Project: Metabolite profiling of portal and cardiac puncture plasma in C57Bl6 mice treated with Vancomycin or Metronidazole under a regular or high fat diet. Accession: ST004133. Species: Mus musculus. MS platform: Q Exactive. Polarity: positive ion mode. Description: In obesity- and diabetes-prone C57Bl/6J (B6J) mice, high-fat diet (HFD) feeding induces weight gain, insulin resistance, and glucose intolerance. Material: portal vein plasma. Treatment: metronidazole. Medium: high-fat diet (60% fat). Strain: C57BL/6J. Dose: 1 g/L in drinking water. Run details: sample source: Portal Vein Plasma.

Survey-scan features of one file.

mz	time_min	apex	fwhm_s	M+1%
283.150	1.81	6.9e5	3	-
251.126	1.81	5.4e5	6	-
282.168	1.81	3.7e5	4	-
330.188	1.81	3.6e5	5	-
427.191	1.81	3.3e5	3	-
362.214	1.81	3.1e5	4	-
245.173	1.81	1.2e6	3	17
369.222	1.81	8.7e5	3	-
278.194	1.81	7.9e5	3	-
260.184	1.81	7.5e5	8	-
227.163	1.81	7.3e5	5	-
295.115	1.81	6.4e5	3	-
309.165	1.81	6.2e5	2	-
270.130	1.81	4.4e5	5	-
275.256	1.81	3.6e5	2	-
175.095	1.81	3.3e5	3	-
389.168	1.81	3.2e5	3	-
322.183	1.81	3.1e5	3	-
133.064	1.81	2.9e5	6	-
390.245	1.81	2.9e5	7	-
316.173	1.81	2.5e5	3	-
262.199	1.81	2.4e5	4	-
159.945	1.81	2.1e5	2	-
218.116	1.81	2.1e5	2	-
83.616	1.81	2.0e5	1	-
460.266	1.82	2.7e6	3	-
422.235	1.82	1.5e6	3	22
157.085	1.82	9.1e5	3	-
285.121	1.82	3.4e5	5	-
462.272	1.82	2.9e5	2	-
302.194	1.82	2.7e5	9	-
331.126	1.82	2.3e5	3	-
299.183	1.82	1.3e6	8	19
136.021	1.82	9.3e5	4	-
211.132	1.82	8.2e5	9	-
397.198	1.82	6.2e5	3	37
185.116	1.82	5.3e5	11	-
139.075	1.82	4.0e5	3	-
202.143	1.82	3.7e5	3	-
209.176	1.82	3.2e5	3	-
331.172	1.82	3.2e5	3	-
258.132	1.82	2.7e5	3	-
448.251	1.82	2.7e5	3	-
173.132	1.82	2.4e5	2	-
136.083	1.82	2.0e5	4	-
273.132	1.82	1.9e5	2	-
300.178	1.82	1.8e5	4	-
244.189	1.83	2.8e6	3	15
286.163	1.83	1.4e6	3	-
198.184	1.83	9.4e5	6	18
270.168	1.83	8.5e5	6	-
209.152	1.83	7.7e5	4	-
348.199	1.83	3.7e5	3	-
78.802	1.83	3.4e5	2	-
211.168	1.83	2.7e5	3	-
286.096	1.83	1.9e5	2	-
378.282	1.83	2.5e6	4	23
267.157	1.83	8.2e5	9	-
611.245	1.83	7.5e5	5	54
208.168	1.83	7.0e5	4	-
193.121	1.83	4.8e5	8	-
135.101	1.83	3.1e5	1	-
345.188	1.83	2.9e5	6	-
253.142	1.84	2.4e6	5	17
387.190	1.84	1.6e6	2	18
408.220	1.84	8.7e5	3	14
302.157	1.84	3.1e5	2	-
254.210	1.84	2.8e5	3	-
237.183	1.84	2.7e5	2	-
159.942	1.84	2.5e5	6	-
547.344	1.84	2.4e5	2	-
212.148	1.84	1.8e5	5	-
264.179	1.84	1.7e6	3	-
269.135	1.84	1.5e6	3	-
331.209	1.84	5.8e5	3	-
73.264	1.84	4.4e5	3	-
293.134	1.84	3.8e5	3	-
234.132	1.84	3.4e5	4	-
191.142	1.84	3.2e5	3	-
143.069	1.84	2.4e5	3	-
373.183	1.84	7.2e5	4	-
176.070	1.84	5.3e5	3	-
529.334	1.84	4.7e5	2	-
394.223	1.84	4.2e5	3	-
480.210	1.84	2.7e5	3	-
413.175	1.84	2.2e5	3	-
404.204	1.85	2.6e6	3	27
283.188	1.85	2.1e6	7	18
231.158	1.85	1.5e6	3	13
81.069	1.85	6.0e5	4	-
248.184	1.85	5.9e5	4	-
157.121	1.85	3.9e5	3	-
445.240	1.85	3.4e5	5	-
151.111	1.85	3.3e5	4	-
196.125	1.85	2.5e5	3	-
538.215	1.85	2.3e5	2	-
649.245	1.85	2.2e5	3	-
311.123	1.85	4.1e5	3	-
359.167	1.85	3.9e5	3	-
665.240	1.85	3.0e5	2	-
